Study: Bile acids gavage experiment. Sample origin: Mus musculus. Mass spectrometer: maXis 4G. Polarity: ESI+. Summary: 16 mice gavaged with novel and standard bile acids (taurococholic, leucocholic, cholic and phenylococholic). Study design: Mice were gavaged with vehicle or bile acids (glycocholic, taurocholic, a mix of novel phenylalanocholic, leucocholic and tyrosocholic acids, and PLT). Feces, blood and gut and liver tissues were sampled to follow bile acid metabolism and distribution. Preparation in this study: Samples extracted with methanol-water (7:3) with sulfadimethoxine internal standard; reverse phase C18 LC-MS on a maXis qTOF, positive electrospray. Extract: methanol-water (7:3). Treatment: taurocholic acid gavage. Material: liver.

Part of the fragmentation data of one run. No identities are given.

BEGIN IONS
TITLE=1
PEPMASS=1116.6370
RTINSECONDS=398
104.1110 135
184.0765 145
496.3380 999
497.3377 114
498.3517 48
518.3144 204
519.3214 61
522.3499 69
544.3356 110
546.3399 74
568.3322 112
569.3442 88
590.3121 37
1114.7054 36
END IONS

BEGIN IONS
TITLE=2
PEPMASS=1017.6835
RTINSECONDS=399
104.1107 308
184.0739 739
459.2489 87
496.3364 999
497.3387 309
518.3190 727
519.3200 245
520.3309 163
522.3518 854
523.3560 215
1013.6527 62
1014.6532 124
1015.6635 72
1017.6875 439
END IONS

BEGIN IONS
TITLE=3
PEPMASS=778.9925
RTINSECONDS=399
104.1120 185
184.0755 300
485.2546 96
496.3388 122
497.3318 68
498.3379 64
518.3207 999
519.3262 273
520.3217 54
522.3530 176
542.3412 55
544.3355 312
545.3433 98
546.3589 85
END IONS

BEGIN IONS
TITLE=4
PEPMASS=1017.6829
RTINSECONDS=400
104.1104 304
184.0745 888
496.3368 966
497.3409 276
518.3213 730
519.3287 324
520.3311 230
522.3538 999
523.3585 278
544.3363 142
1013.6669 95
1014.6519 120
1015.6729 87
1017.6862 421
END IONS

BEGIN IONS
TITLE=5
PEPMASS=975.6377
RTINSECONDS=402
104.1105 129
184.0742 61
459.2610 21
479.3268 26
496.2696 47
496.3378 999
497.3423 279
498.3452 74
499.3456 35
518.3199 83
519.3192 30
522.3524 24
544.3285 50
END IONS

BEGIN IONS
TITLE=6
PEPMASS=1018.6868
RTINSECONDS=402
104.1100 460
105.0985 60
184.0752 623
496.3378 979
497.3419 192
518.3183 999
519.3235 309
520.3265 109
522.3528 527
523.3547 231
544.3352 152
545.3473 62
1016.6653 110
1018.6965 118
END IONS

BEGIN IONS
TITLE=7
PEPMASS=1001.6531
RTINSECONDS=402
104.1112 330
184.0729 999
478.3222 79
480.3217 78
496.3419 496
497.3447 80
518.3211 381
519.3155 247
520.3353 350
521.3369 75
522.2933 168
522.3563 807
523.3578 306
544.3417 111
END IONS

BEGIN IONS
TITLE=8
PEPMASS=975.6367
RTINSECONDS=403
104.1108 130
184.0724 92
313.2681 45
496.3344 999
497.3380 373
498.3433 76
518.3190 154
519.3188 70
522.3535 50
544.3352 161
545.3392 75
568.3541 45
569.3364 43
590.3294 39
END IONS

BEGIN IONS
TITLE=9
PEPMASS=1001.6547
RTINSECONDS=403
86.1032 44
104.1104 134
184.0749 150
496.3357 158
504.3390 55
507.2467 53
518.3198 239
519.3271 75
520.3348 70
522.3533 999
523.3578 452
544.3320 94
545.3383 65
568.3321 43
END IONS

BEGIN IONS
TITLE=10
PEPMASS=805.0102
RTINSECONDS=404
104.1127 78
184.0761 147
485.2621 117
486.2619 23
518.3072 33
522.3579 62
542.3267 28
544.3350 999
545.3392 328
546.3365 75
560.3329 25
END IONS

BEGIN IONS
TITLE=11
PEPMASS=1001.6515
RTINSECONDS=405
104.1095 131
184.0728 61
482.3636 45
483.3590 40
496.3412 48
518.3222 78
522.3521 999
523.2673 34
523.3563 270
524.3638 65
525.3802 41
544.3379 374
545.3378 67
546.3345 32
END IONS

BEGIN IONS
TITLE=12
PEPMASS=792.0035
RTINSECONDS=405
104.1115 150
105.1154 46
184.0753 105
459.2482 52
485.2549 38
504.3420 39
518.3143 245
519.3258 35
522.3539 421
523.3542 158
544.3360 999
545.3409 197
546.3402 60
605.5643 24
END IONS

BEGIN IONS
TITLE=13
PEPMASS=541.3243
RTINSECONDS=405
86.1021 25
104.1112 467
146.9847 83
184.0742 88
339.2896 32
483.2461 25
485.2622 999
486.2644 98
END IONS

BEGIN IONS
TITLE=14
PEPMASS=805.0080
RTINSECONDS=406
104.1101 215
184.0734 330
185.0742 55
401.0941 36
485.2608 90
518.3093 44
519.3104 37
523.3595 44
544.3350 999
545.3414 314
546.3449 55
560.3372 51
608.3462 58
788.4136 37
END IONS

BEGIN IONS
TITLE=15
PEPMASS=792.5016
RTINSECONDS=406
86.1033 64
104.1117 414
184.0807 101
381.2137 67
485.2516 197
518.3171 311
521.3181 66
522.3525 501
544.3343 999
545.3380 381
546.3296 66
605.5609 91
649.5200 91
650.5110 90
END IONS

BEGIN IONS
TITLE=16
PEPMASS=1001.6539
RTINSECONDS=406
104.1112 150
110.0761 62
184.0734 82
339.1878 60
420.3253 65
480.3263 59
482.3608 78
518.3387 80
522.3492 999
523.3592 235
544.3326 361
545.3373 88
545.3648 111
851.4537 59
END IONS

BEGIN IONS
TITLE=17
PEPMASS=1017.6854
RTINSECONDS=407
104.1131 430
136.0807 77
184.0748 464
369.9576 72
496.3339 917
497.3427 155
518.3180 167
519.3355 73
522.3548 999
523.3519 374
524.3521 71
544.3297 279
545.3453 97
1017.6994 367
END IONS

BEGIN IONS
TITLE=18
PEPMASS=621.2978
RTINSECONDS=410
119.0832 254
129.0581 258
155.0098 312
165.1718 277
261.0380 321
283.0212 488
335.0737 213
339.2885 331
361.2790 372
362.2690 430
415.9752 296
477.9946 465
539.9985 999
621.2944 289
END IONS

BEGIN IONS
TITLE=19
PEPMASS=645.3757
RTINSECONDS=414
122.0641 125
134.0614 63
140.0745 124
152.0739 127
170.0826 109
188.0933 385
206.1034 120
220.0342 140
283.0186 185
341.3026 999
342.3070 237
463.2190 133
542.3232 74
560.3337 125
END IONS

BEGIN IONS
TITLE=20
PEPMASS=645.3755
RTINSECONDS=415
122.0650 82
134.0631 41
140.0724 126
152.0726 187
188.0922 408
206.1013 84
220.0361 85
283.0167 72
294.0753 86
341.3030 999
342.3101 176
542.3212 108
560.3311 137
561.3451 37
END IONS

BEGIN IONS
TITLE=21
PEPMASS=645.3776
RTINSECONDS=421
122.0635 68
140.0721 76
152.0714 87
188.0913 337
206.1007 144
220.0371 139
276.0550 82
283.0178 469
341.3043 999
342.3053 260
542.3253 182
560.3405 158
561.3438 73
643.2916 76
END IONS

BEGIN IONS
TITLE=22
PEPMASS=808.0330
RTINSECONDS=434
104.1108 100
184.0733 402
185.0810 39
487.2766 113
524.3558 28
546.3490 999
547.2733 24
547.3500 306
548.3510 60
END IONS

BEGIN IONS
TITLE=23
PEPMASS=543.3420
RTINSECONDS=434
86.1014 33
104.1112 425
146.9852 39
341.3069 38
487.2766 999
488.2807 94
END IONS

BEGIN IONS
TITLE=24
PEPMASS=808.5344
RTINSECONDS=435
104.1105 94
106.1193 31
140.0667 33
184.0744 719
185.0773 60
293.2147 35
487.2764 105
538.3973 31
546.3532 999
547.3513 253
549.3680 42
562.3207 62
735.4291 33
806.5712 189
END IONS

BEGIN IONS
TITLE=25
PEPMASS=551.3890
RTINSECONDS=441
97.1118 33
104.1097 263
116.0756 35
120.9663 29
135.0073 80
183.0279 30
184.0137 29
184.0751 999
185.0771 105
258.1139 51
341.3065 30
367.3425 31
462.2539 28
551.3873 43
END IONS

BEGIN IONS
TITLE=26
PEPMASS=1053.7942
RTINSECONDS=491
373.2112 25
666.4822 129
667.4783 74
725.5530 999
726.5574 445
727.5605 68
END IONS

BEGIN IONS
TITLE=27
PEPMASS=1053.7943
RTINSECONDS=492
373.2108 62
542.4962 30
666.4793 129
667.4900 29
723.4255 43
723.5370 33
724.4401 41
725.5576 999
726.5585 335
727.5620 77
728.5621 24
END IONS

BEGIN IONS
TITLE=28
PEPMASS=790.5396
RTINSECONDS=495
89.0676 64
95.0875 71
164.0116 156
184.0734 999
185.0831 83
186.0723 64
373.2085 350
374.2302 113
603.5303 103
605.5322 135
647.5055 231
648.5010 90
649.5091 94
651.5320 289
END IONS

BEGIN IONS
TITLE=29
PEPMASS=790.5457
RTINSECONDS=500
119.0903 116
131.0891 81
145.9998 75
164.0115 284
184.0747 999
185.0803 71
349.2092 94
432.2515 97
605.5416 129
647.5031 126
648.5183 98
649.5158 82
651.5307 220
652.5295 129
END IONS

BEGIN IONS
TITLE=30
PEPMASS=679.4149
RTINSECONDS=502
184.0750 29
325.2101 999
326.2149 113
373.2122 39
379.2801 63
679.4158 232
END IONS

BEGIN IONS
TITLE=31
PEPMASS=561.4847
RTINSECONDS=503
95.0900 689
97.1033 357
109.1054 649
111.1214 466
121.1035 348
135.1188 322
147.1193 576
149.1344 400
161.1338 487
163.1502 327
189.1624 454
245.2269 999
263.2387 669
561.4838 502
END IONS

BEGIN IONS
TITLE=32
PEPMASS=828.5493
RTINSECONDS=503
86.1007 118
146.9846 553
184.0750 497
185.0789 53
337.2680 70
623.4995 161
624.4991 106
645.4817 667
646.4870 515
647.4892 102
769.4835 729
770.4830 273
771.4791 155
828.5473 999
END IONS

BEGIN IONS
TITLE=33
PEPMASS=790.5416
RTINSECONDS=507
95.0897 57
121.1054 47
184.0749 999
185.0758 92
191.1265 62
244.9896 50
603.5328 75
605.5554 59
606.5432 81
647.5071 59
649.5106 144
650.5213 47
651.5246 192
745.4929 53
END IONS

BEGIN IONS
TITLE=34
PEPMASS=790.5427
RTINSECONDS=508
133.0923 72
164.0116 167
184.0742 999
185.0771 116
436.2810 68
605.5554 126
606.5392 117
607.5737 70
647.4913 117
648.5167 67
649.5202 88
651.5333 204
652.5320 97
745.4786 77
END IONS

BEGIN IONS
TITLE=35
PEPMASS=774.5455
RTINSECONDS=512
119.0920 66
148.0504 58
184.0735 999
189.1104 90
201.1666 57
276.2028 58
385.2730 375
390.2769 157
391.2712 64
403.2737 57
461.3307 59
573.5164 64
595.4565 62
719.4559 60
END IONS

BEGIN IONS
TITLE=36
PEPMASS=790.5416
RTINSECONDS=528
89.0647 70
91.0601 75
117.0715 55
164.0104 233
184.0728 999
185.0811 140
603.5280 61
605.5576 104
647.5123 91
648.5082 57
649.5164 145
650.5166 83
651.5225 259
652.5067 72
END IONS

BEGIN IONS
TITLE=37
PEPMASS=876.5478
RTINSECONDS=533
146.9834 463
184.0716 83
237.1100 64
490.2525 53
671.4988 57
693.4825 766
694.4870 337
695.4839 103
817.3895 71
817.4838 489
818.4698 414
820.5156 53
874.5830 75
876.5456 999
END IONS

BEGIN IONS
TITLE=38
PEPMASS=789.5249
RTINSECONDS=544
120.9661 83
133.0902 108
147.1006 75
161.1213 71
164.0083 135
184.0735 999
185.0747 108
605.5458 127
647.4963 122
649.5121 87
650.5262 67
651.5363 180
745.4666 81
786.5131 81
END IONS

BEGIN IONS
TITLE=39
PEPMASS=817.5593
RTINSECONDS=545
133.0880 64
147.1060 111
177.1157 68
184.0756 999
191.1346 111
307.2230 83
327.1522 75
357.2893 61
425.2538 60
804.5269 102
806.5699 123
807.5629 100
814.5430 62
815.5335 69
END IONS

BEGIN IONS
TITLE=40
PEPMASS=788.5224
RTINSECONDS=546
120.9701 52
133.0874 47
164.0088 144
177.1149 61
184.0737 999
185.0767 116
186.0795 83
191.1286 45
605.5402 80
645.4812 67
647.4965 66
649.5272 44
652.5594 51
786.4885 91
END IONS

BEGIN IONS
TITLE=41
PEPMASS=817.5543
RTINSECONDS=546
131.0752 73
133.0849 100
147.1030 49
161.1196 64
174.1683 40
184.0744 999
191.1271 48
237.1564 53
253.1817 43
256.1016 39
459.3091 53
496.3425 51
806.5837 103
815.6955 61
END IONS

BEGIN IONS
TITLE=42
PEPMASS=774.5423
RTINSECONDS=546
103.0757 73
109.1076 99
131.0880 90
146.9825 82
147.1058 295
164.0045 113
177.0953 94
184.0738 999
239.1181 73
251.1647 85
270.2421 112
385.2767 170
463.1892 67
772.5209 65
END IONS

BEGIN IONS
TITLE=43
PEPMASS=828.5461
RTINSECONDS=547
86.1010 63
146.9846 518
184.0740 337
623.5032 166
624.5063 79
645.4855 999
646.4865 333
647.4842 83
767.4463 42
769.4746 683
770.4788 295
771.4788 81
826.5223 37
828.5451 672
END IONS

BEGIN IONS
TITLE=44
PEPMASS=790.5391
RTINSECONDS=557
131.0876 62
164.0113 123
177.1126 86
184.0742 999
185.0735 108
339.2789 108
605.5510 98
648.5103 67
649.5126 109
650.5258 54
651.5289 187
651.5766 69
652.5260 114
788.5203 71
END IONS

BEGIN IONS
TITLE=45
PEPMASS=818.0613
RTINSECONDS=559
103.0832 54
125.0029 53
133.0890 105
159.1014 57
161.1157 65
176.1396 64
184.0744 999
191.1328 78
227.1252 90
769.4730 124
806.5780 176
808.5654 59
814.5436 107
815.7189 74
END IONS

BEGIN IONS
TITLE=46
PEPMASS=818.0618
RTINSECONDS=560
89.0651 70
103.0825 81
133.0873 134
151.0830 70
184.0738 999
187.1190 71
213.1187 71
222.1539 75
249.1694 57
677.5417 69
806.5636 260
807.5671 143
814.5468 67
815.6984 67
END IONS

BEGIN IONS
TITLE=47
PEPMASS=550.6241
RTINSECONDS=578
123.0424 50
140.1184 54
151.1083 62
153.0973 56
165.0961 71
179.1077 94
281.1323 56
293.1621 51
381.1873 64
397.3292 50
421.3239 50
433.2118 54
489.4139 73
550.6258 999
END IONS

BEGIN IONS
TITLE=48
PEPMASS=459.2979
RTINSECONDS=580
99.0488 58
101.0619 65
132.9370 49
147.1207 134
159.0248 92
235.0508 878
236.0547 145
237.0564 102
291.1134 999
292.1179 279
293.1218 46
347.1749 890
348.1796 136
349.1835 94
END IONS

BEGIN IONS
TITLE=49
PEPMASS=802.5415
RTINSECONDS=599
86.1036 28
133.0874 30
146.9836 206
184.0741 999
185.0798 34
226.9534 38
377.2860 22
599.4910 29
621.4789 128
622.4872 80
743.4620 29
745.4766 148
746.4726 36
802.5485 22
END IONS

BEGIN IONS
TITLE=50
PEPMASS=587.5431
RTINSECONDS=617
90.9714 57
135.0073 263
175.0398 54
176.0655 56
241.1075 54
244.9868 107
249.1039 60
282.2732 62
349.1101 70
529.4722 59
547.3214 54
585.5019 148
587.5453 999
END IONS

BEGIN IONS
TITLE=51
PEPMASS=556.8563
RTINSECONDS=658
150.0244 596
177.1719 778
197.0782 643
216.9183 999
252.9624 586
268.1130 605
272.2918 682
281.1532 624
294.9296 643
309.1533 586
386.2520 682
403.2849 586
555.2852 615
555.3241 874
END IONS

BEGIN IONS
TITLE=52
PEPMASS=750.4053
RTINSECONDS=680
181.0909 49
226.9549 66
229.0871 47
237.1019 65
270.9791 126
325.1192 48
413.0356 49
618.5316 68
709.2443 53
709.3809 999
710.3812 466
711.3843 353
712.3705 226
713.3812 68
END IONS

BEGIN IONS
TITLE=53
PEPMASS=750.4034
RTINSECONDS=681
135.0086 63
193.0857 61
238.1159 43
295.1046 40
349.0001 47
381.1899 45
485.3307 42
499.1100 40
693.3450 69
709.3807 999
710.3856 528
711.3765 496
712.3804 150
719.9833 51
END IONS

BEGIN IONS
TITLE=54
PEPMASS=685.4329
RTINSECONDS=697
124.0445 60
135.0076 100
227.1168 65
283.0407 60
304.2336 65
311.0175 75
323.1519 66
324.0319 60
350.1794 60
355.1963 83
423.2464 66
517.4103 61
683.6851 76
685.4379 999
END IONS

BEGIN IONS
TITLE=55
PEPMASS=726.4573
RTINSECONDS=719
685.6574 999
686.6600 497
687.6699 105
END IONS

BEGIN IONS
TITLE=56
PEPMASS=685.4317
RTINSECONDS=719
685.6588 999
END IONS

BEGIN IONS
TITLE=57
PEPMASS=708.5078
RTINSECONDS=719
439.3420 132
440.3961 27
441.3558 31
495.4246 738
496.4254 176
551.5083 988
552.5101 360
553.5252 104
607.5886 999
608.5911 376
609.5978 93
663.6711 896
664.6727 321
665.6854 82
END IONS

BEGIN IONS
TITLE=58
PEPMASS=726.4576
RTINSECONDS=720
685.6592 999
686.6631 456
687.6686 102
END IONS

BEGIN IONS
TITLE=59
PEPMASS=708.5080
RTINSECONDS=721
439.3448 85
440.3446 55
495.4287 509
496.4308 211
551.5126 951
552.5157 409
553.5183 107
607.5231 54
607.5926 999
608.5953 422
609.5958 89
663.6708 647
664.6733 294
665.6884 105
END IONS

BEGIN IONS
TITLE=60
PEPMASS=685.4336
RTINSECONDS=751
123.0860 999
179.1269 601
183.1228 747
254.2290 718
292.2546 650
295.2497 854
343.2151 757
355.2739 660
394.3070 650
413.3046 631
421.3635 796
541.6055 621
629.7637 757
683.8517 640
END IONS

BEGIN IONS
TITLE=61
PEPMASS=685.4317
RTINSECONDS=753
135.0449 999
181.1363 630
221.1857 747
223.2029 765
237.1873 738
279.2051 621
299.0749 666
327.1826 621
383.3336 648
402.4190 693
411.3003 693
419.3356 657
617.7725 756
683.6469 630
END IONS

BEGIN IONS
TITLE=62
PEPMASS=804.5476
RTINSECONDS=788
86.1030 72
146.9835 670
164.9920 53
184.0740 999
185.0810 88
313.2740 93
599.5018 184
619.4691 59
621.4841 812
622.4838 409
623.4859 75
745.4756 600
746.4732 223
804.5465 520
END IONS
